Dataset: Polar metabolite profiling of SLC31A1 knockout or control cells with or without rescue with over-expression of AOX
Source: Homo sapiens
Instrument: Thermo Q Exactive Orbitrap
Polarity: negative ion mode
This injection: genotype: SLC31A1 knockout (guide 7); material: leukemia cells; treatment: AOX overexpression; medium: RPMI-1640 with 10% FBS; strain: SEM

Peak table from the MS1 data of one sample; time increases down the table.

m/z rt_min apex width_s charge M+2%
383.986 8.53 1.9e5 5 - -
148.033 8.53 1.9e5 12 - -
228.000 8.53 1.8e5 10 - -
355.034 8.53 1.5e5 8 - -
123.056 8.53 1.4e5 12 - -
293.069 8.53 1.4e5 21 - -
135.072 8.53 1.3e5 6 - -
112.004 8.53 1.1e5 9 - -
144.031 8.53 9.5e4 9 - -
215.020 8.53 9.3e4 9 - -
438.095 8.53 9.2e4 12 - -
233.155 8.53 8.9e4 4 - -
255.062 8.53 8.0e4 3 - -
130.051 8.56 1.4e6 13 - -
112.988 8.56 7.8e5 12 - -
165.035 8.56 7.7e5 6 - -
143.108 8.56 3.1e5 21 - -
98.025 8.56 2.9e5 13 - -
221.031 8.56 2.1e5 9 - -
74.025 8.56 1.8e5 33 - -
422.144 8.56 1.2e5 7 - -
440.152 8.56 1.2e5 13 - -
428.097 8.56 1.1e5 13 - -
173.046 8.56 9.6e4 6 - -
367.090 8.56 8.4e4 15 - -
489.088 8.56 8.2e4 9 - -
423.115 8.56 8.2e4 4 - -
377.054 8.56 7.8e4 3 - -
163.074 8.58 6.6e5 15 - -
439.149 8.58 6.0e5 9 - -
154.062 8.58 4.5e5 15 - -
333.047 8.58 4.1e5 13 - -
383.065 8.58 3.6e5 18 - -
383.047 8.58 3.6e5 10 - -
369.004 8.58 3.5e5 16 - -
144.968 8.58 3.5e5 9 - -
439.091 8.58 3.2e5 11 - -
419.064 8.58 3.0e5 12 - -
164.985 8.58 2.9e5 7 - -
381.085 8.58 2.9e5 9 - -
351.093 8.58 2.3e5 37 1 -
116.035 8.58 2.2e5 33 - -
207.051 8.58 2.1e5 22 - -
93.035 8.58 2.0e5 18 - -
338.045 8.58 1.9e5 7 - -
199.991 8.58 1.8e5 9 - -
292.072 8.58 1.5e5 12 - -
408.060 8.58 1.4e5 19 - -
382.066 8.58 1.3e5 16 - -
389.053 8.58 1.3e5 4 - -
129.092 8.58 1.3e5 10 - -
401.058 8.58 1.2e5 9 - -
162.013 8.58 1.1e5 6 - -
381.049 8.58 1.1e5 9 - -
242.176 8.58 9.6e4 6 - -
134.989 8.58 9.2e4 6 - -
397.080 8.58 9.2e4 9 - -
380.065 8.58 9.1e4 6 - -
84.009 8.58 9.0e4 6 - -
418.069 8.58 8.9e4 13 - -
276.988 8.58 8.4e4 4 - -
380.091 8.60 9.3e4 28 - -
461.075 8.61 5.6e5 16 - -
223.046 8.61 2.7e5 15 - -
366.057 8.61 2.4e5 16 - -
193.008 8.61 2.3e5 15 - -
151.051 8.61 2.2e5 10 - -
242.080 8.61 1.8e5 10 - -
331.556 8.61 1.4e5 7 - -
197.978 8.61 1.4e5 6 - -
130.999 8.61 1.2e5 12 - -
199.025 8.61 1.1e5 6 - -
241.036 8.61 8.4e4 4 - -
465.069 8.61 8.2e4 4 - -
664.120 8.63 6.9e5 12 - -
263.002 8.63 1.8e5 9 - -
437.081 8.63 9.5e4 22 - -
171.007 8.63 4.1e5 10 - -
102.020 8.63 3.7e5 34 - -
363.057 8.63 3.6e5 18 - -
92.048 8.63 1.3e5 7 - -
448.123 8.63 1.2e5 6 - -
163.061 8.63 1.1e5 7 - -
355.990 8.63 8.7e4 4 - -
251.078 8.63 8.4e4 19 - -
318.097 8.65 3.0e5 9 1 -
119.035 8.66 1.1e6 19 - -
353.993 8.66 6.9e5 15 1 -
76.970 8.66 4.0e5 7 - -
665.124 8.66 2.0e5 13 - -
135.056 8.66 2.0e5 33 - -
256.096 8.66 1.5e5 9 - -
322.981 8.66 1.1e5 4 - -
278.999 8.66 8.5e4 7 - -
319.049 8.68 1.2e6 6 - -
348.063 8.68 1.1e6 6 - -
347.044 8.68 6.8e5 6 - -
340.061 8.68 4.9e5 18 - -
189.004 8.68 4.8e5 6 - -
449.075 8.68 4.4e5 7 1 -
266.060 8.68 3.2e5 16 - -
246.034 8.68 3.2e5 19 - -
110.025 8.68 2.8e5 36 - -
405.068 8.68 2.7e5 16 - -
379.070 8.68 2.2e5 6 - -
318.052 8.68 2.2e5 7 - -
346.047 8.68 2.1e5 3 - -
361.022 8.68 2.1e5 7 - -
290.100 8.68 1.7e5 10 - -
411.079 8.68 1.6e5 6 - -
229.083 8.68 1.6e5 4 - -
445.101 8.68 1.5e5 4 - -
462.079 8.68 1.5e5 13 - -
454.057 8.68 1.5e5 4 - -
523.074 8.68 1.5e5 4 - -
408.087 8.68 1.4e5 4 - -
445.077 8.68 1.3e5 7 - -
374.081 8.68 1.2e5 6 - -
379.051 8.68 1.2e5 4 - -
322.051 8.68 1.2e5 6 - -
524.079 8.68 1.1e5 4 - -
408.116 8.68 1.1e5 4 - -
294.055 8.68 1.1e5 4 - -
422.065 8.68 9.3e4 6 - -
448.080 8.70 8.3e4 13 - -
86.000 8.71 9.8e5 4 - -
343.043 8.71 6.1e5 13 1 -
366.069 8.71 4.1e5 7 - -
219.176 8.71 3.9e5 6 - -
432.129 8.71 3.7e5 9 1 -
256.236 8.71 2.3e5 4 - -
391.053 8.71 2.2e5 9 - -
73.029 8.71 2.2e5 16 - -
381.107 8.71 1.7e5 10 - -
174.998 8.73 7.1e5 4 - -
126.003 8.73 6.9e5 7 - -
322.022 8.73 4.2e5 16 1 -
271.004 8.73 3.6e5 7 - -
263.041 8.73 3.5e5 20 - -
88.012 8.73 3.1e5 7 - -
619.100 8.73 2.3e5 13 1 -
460.078 8.73 2.2e5 16 - -
349.078 8.73 2.1e5 3 - -
413.094 8.73 1.9e5 7 - -
321.082 8.73 1.8e5 18 - -
608.161 8.76 3.5e5 7 1 -
456.088 8.76 3.3e5 14 1 -
383.066 8.76 2.3e5 4 - -
454.158 8.76 2.1e5 4 - -
86.001 8.78 1.4e6 6 - -
375.003 8.78 8.1e5 20 - -
393.014 8.78 5.3e5 7 - -
421.061 8.78 4.6e5 4 - -
234.992 8.78 3.6e5 6 - -
395.084 8.78 3.5e5 6 - -
226.018 8.78 3.3e5 4 - -
302.035 8.78 2.7e5 10 - -
182.010 8.81 9.2e5 18 - -
332.076 8.81 6.5e5 34 - -
277.944 8.81 2.8e5 4 - -
539.125 8.81 2.5e5 4 - -
334.047 8.83 2.6e5 7 - -
307.049 8.83 1.5e5 7 - -
535.075 8.83 1.4e5 33 - -
335.043 8.83 9.1e5 6 1 -
175.315 8.83 8.7e5 16 - -
73.029 8.83 6.0e5 12 - -
272.089 8.83 5.5e5 68 - -
471.071 8.83 5.2e5 10 1 6
365.037 8.83 4.7e5 24 - -
262.065 8.83 3.3e5 4 - -
440.105 8.83 2.9e5 7 - -
351.022 8.85 1.5e5 16 - -
351.103 8.85 1.4e5 22 - -
86.001 8.86 1.7e6 15 - -
264.073 8.86 5.2e5 7 - -
429.049 8.86 2.8e5 4 - -
367.090 8.86 2.7e5 4 - -
131.035 8.88 1.2e6 30 - -
523.092 8.88 9.2e5 11 - -
467.109 8.88 3.7e5 7 - -
549.059 8.88 3.7e5 22 - -
437.021 8.88 3.1e5 4 - -
230.067 8.88 3.1e5 4 - -
308.099 8.88 2.9e5 4 - -
693.124 8.90 1.1e5 10 1 -
678.141 8.90 9.4e4 13 - -
155.000 8.90 9.2e5 9 - -
253.002 8.90 8.5e5 4 - -
361.048 8.90 6.4e5 19 - -
389.014 8.90 4.6e5 27 - -
524.093 8.90 4.2e5 6 1 -
363.038 8.90 3.8e5 6 - -
544.069 8.90 3.8e5 4 1 -
350.049 8.90 3.3e5 4 - -
319.049 8.90 3.2e5 4 - -
337.078 8.90 3.2e5 4 - -
283.265 8.90 3.1e5 4 - -
376.006 8.92 8.1e4 22 1 -
211.002 8.93 1.2e6 22 - -
347.060 8.93 1.0e6 8 - -
339.960 8.93 4.9e5 12 1 -
72.993 8.93 4.8e5 9 - -
247.094 8.93 3.5e5 4 - -
333.069 8.93 3.5e5 4 - -
354.066 8.93 2.7e5 6 - -
410.103 8.95 8.7e5 12 - -
166.044 8.95 4.8e5 12 - -
345.084 8.95 3.1e5 6 - -
313.078 8.95 2.8e5 4 - -
361.078 8.95 2.5e5 4 - -
458.040 8.95 2.1e5 25 - -
374.042 8.98 1.0e6 31 - -
138.002 8.98 5.0e5 25 - -
349.043 8.98 3.1e5 4 - -
506.086 8.98 2.5e5 4 - -
838.141 9.00 1.1e6 9 - -
157.014 9.00 7.8e5 41 - -
334.077 9.00 5.1e5 67 - -
507.080 9.00 4.4e5 15 1 -
379.069 9.00 4.0e5 11 1 -
88.012 9.00 3.9e5 12 - -
411.079 9.00 2.4e5 4 - -
411.105 9.00 2.3e5 19 - -
369.004 9.00 2.3e5 4 - -
276.988 9.02 5.4e5 6 - -
260.993 9.02 4.2e5 6 - -
350.977 9.02 3.0e5 6 - -
381.049 9.02 2.1e5 6 - -
663.106 9.02 9.4e4 16 - -
175.044 9.03 1.0e6 12 - -
309.082 9.03 1.7e5 15 - -
495.110 9.03 1.7e5 4 - -
131.046 9.05 1.1e6 13 - -
441.089 9.05 5.4e5 12 - -
423.079 9.05 5.3e5 25 - -
662.105 9.05 5.2e5 13 - -
392.092 9.05 4.9e5 9 - -
337.078 9.05 4.9e5 9 - -
301.057 9.05 3.6e5 12 - -
371.084 9.05 3.3e5 9 - -
574.036 9.05 3.1e5 13 - -
113.036 9.05 3.0e5 10 - -
249.062 9.05 2.4e5 4 - -
398.003 9.05 2.3e5 9 - -
408.115 9.05 2.1e5 4 - -
165.067 9.08 5.2e5 27 - -
261.073 9.08 4.8e5 10 1 -
291.072 9.08 2.3e5 12 - -
285.026 9.08 1.9e5 4 - -
693.128 9.08 1.3e5 4 - -
182.010 9.10 1.5e6 13 - -
379.089 9.10 7.3e5 20 1 -
135.056 9.10 5.8e5 22 - -
161.046 9.10 5.1e5 12 - -
255.063 9.10 4.1e5 6 - -
211.025 9.10 3.8e5 10 - -
431.095 9.10 3.0e5 7 - -
540.054 9.10 2.6e5 13 - -
153.031 9.10 2.2e5 7 - -
451.074 9.10 2.1e5 7 - -
522.015 9.10 1.7e5 7 - -
544.068 9.10 1.6e5 4 - -
237.125 9.10 1.4e5 4 - -
345.059 9.13 1.5e6 18 - -
309.019 9.13 1.1e6 7 1 -
229.977 9.13 1.1e6 9 - -
393.049 9.13 9.7e5 26 1 -
573.032 9.13 8.9e5 13 - -
327.048 9.13 8.5e5 7 - -
396.999 9.13 8.0e5 9 - -
219.051 9.13 6.3e5 9 - -
139.004 9.13 5.5e5 22 - -
251.041 9.13 5.4e5 20 - -
95.014 9.13 4.2e5 13 - -
287.041 9.13 4.2e5 16 1 -
489.069 9.13 3.9e5 24 - -
259.046 9.13 3.8e5 26 - -
381.068 9.13 3.0e5 9 - -
130.015 9.13 2.7e5 30 - -
248.974 9.13 2.4e5 6 - -
392.053 9.13 2.2e5 23 - -
337.091 9.13 2.1e5 3 - -
266.060 9.13 2.0e5 12 - -
448.079 9.13 1.9e5 4 - -
408.006 9.13 1.8e5 9 - -
273.073 9.13 1.7e5 12 - -
350.063 9.13 1.7e5 6 - -
411.079 9.13 1.7e5 6 - -
543.063 9.13 1.6e5 4 - -
365.054 9.13 1.5e5 6 - -
266.088 9.13 1.5e5 4 - -
551.069 9.13 1.4e5 4 - -
296.071 9.13 1.4e5 4 - -
329.052 9.13 1.3e5 9 - -
257.078 9.13 1.3e5 4 - -
310.078 9.13 1.2e5 3 - -
381.048 9.13 1.2e5 7 - -
461.075 9.15 1.2e6 34 1 -
376.042 9.15 2.8e5 21 - -
71.014 9.15 1.5e6 6 - -
291.036 9.15 6.0e5 12 1 -
188.056 9.15 5.9e5 13 - -
324.066 9.15 5.2e5 14 - -
295.068 9.15 5.1e5 29 - -
386.067 9.15 4.8e5 40 - -
460.079 9.15 3.9e5 9 - -
181.992 9.15 3.5e5 40 - -
100.040 9.15 2.7e5 6 - -
223.046 9.15 2.5e5 7 - -
406.069 9.15 1.9e5 4 - -
481.084 9.15 1.8e5 18 - -
246.034 9.15 1.6e5 4 - -
407.065 9.15 1.6e5 6 - -
505.064 9.15 1.5e5 19 - -
424.082 9.15 1.4e5 4 - -
283.068 9.15 1.3e5 4 - -
322.079 9.15 1.3e5 4 - -
496.094 9.15 1.2e5 4 - -
292.068 9.18 5.7e5 16 - -
175.007 9.18 5.5e5 6 - -
197.007 9.18 4.2e5 18 - -
98.025 9.18 3.1e5 6 - -
170.010 9.18 3.1e5 31 - -
322.050 9.18 3.1e5 11 - -
262.066 9.18 1.7e5 4 - -
231.063 9.18 1.5e5 6 - -
263.089 9.18 1.4e5 33 - -
408.060 9.18 1.3e5 10 - -
469.083 9.18 1.2e5 7 - -
583.116 9.18 1.1e5 4 - -
284.268 9.18 9.7e4 4 - -
175.085 9.20 1.4e6 7 - -
121.030 9.20 6.0e5 470 - -
221.031 9.20 4.2e5 13 - -
142.015 9.20 2.2e5 16 - -
137.036 9.20 2.0e5 7 - -
682.133 9.20 1.8e5 15 - -
241.218 9.20 1.3e5 4 - -
406.100 9.20 1.2e5 4 - -
230.067 9.20 9.6e4 4 - -
328.052 9.20 9.1e4 12 - -
175.052 9.23 7.0e5 7 - -
231.051 9.23 3.6e5 3 - -
425.095 9.23 3.5e5 42 - -
148.994 9.23 2.8e5 146 - -
125.007 9.23 2.0e5 16 - -
468.100 9.23 1.8e5 18 - -
232.046 9.23 1.4e5 4 - -
260.992 9.23 1.2e5 4 - -
593.119 9.23 1.1e5 31 - -
294.055 9.23 8.1e4 6 - -
337.042 9.25 5.9e5 12 1 -
254.991 9.25 5.1e5 8 - -
331.032 9.25 4.5e5 5 1 -
187.025 9.25 2.7e5 19 - -
327.034 9.25 1.7e5 3 - -
350.048 9.25 1.4e5 4 - -
387.067 9.25 1.4e5 11 - -
499.095 9.25 1.3e5 20 - -
226.036 9.25 1.2e5 4 - -
497.078 9.25 1.1e5 13 - -
354.065 9.25 9.3e4 4 - -
384.080 9.25 8.3e4 4 - -
137.025 9.27 2.4e5 63 - -
395.064 9.27 1.5e5 16 - -
262.057 9.27 1.3e5 6 - -
233.031 9.27 1.2e5 9 - -
591.103 9.27 1.2e5 4 - -
229.959 9.27 1.1e5 4 - -
330.047 9.27 1.1e5 4 - -
230.067 9.27 1.0e5 4 - -
303.054 9.27 9.9e4 4 - -
297.048 9.27 9.5e4 4 - -
275.014 9.27 9.1e4 4 - -
357.047 9.27 8.5e4 4 - -
427.075 9.29 9.7e4 19 - -
175.037 9.30 1.6e6 24 - -
80.965 9.30 1.3e6 380 - -
71.014 9.30 1.0e6 6 - -
161.009 9.30 6.1e5 76 - -
293.052 9.30 5.1e5 31 - -
213.982 9.30 5.0e5 48 - -
86.001 9.30 4.2e5 9 - -
208.986 9.30 2.6e5 25 - -
95.014 9.30 2.0e5 24 - -
88.012 9.30 1.9e5 9 - -
210.034 9.30 1.8e5 7 - -
160.025 9.30 1.8e5 33 - -
102.020 9.30 1.6e5 13 - -
426.098 9.30 1.0e5 4 - -
243.051 9.30 1.0e5 4 - -
433.062 9.30 1.0e5 15 - -
241.036 9.30 9.4e4 4 - -
421.100 9.30 8.4e4 4 - -
175.088 9.32 1.6e6 12 - -
165.020 9.32 4.1e5 525 - -
178.992 9.32 3.8e5 34 - -
405.068 9.32 3.7e5 27 - -
336.066 9.32 2.8e5 15 - -
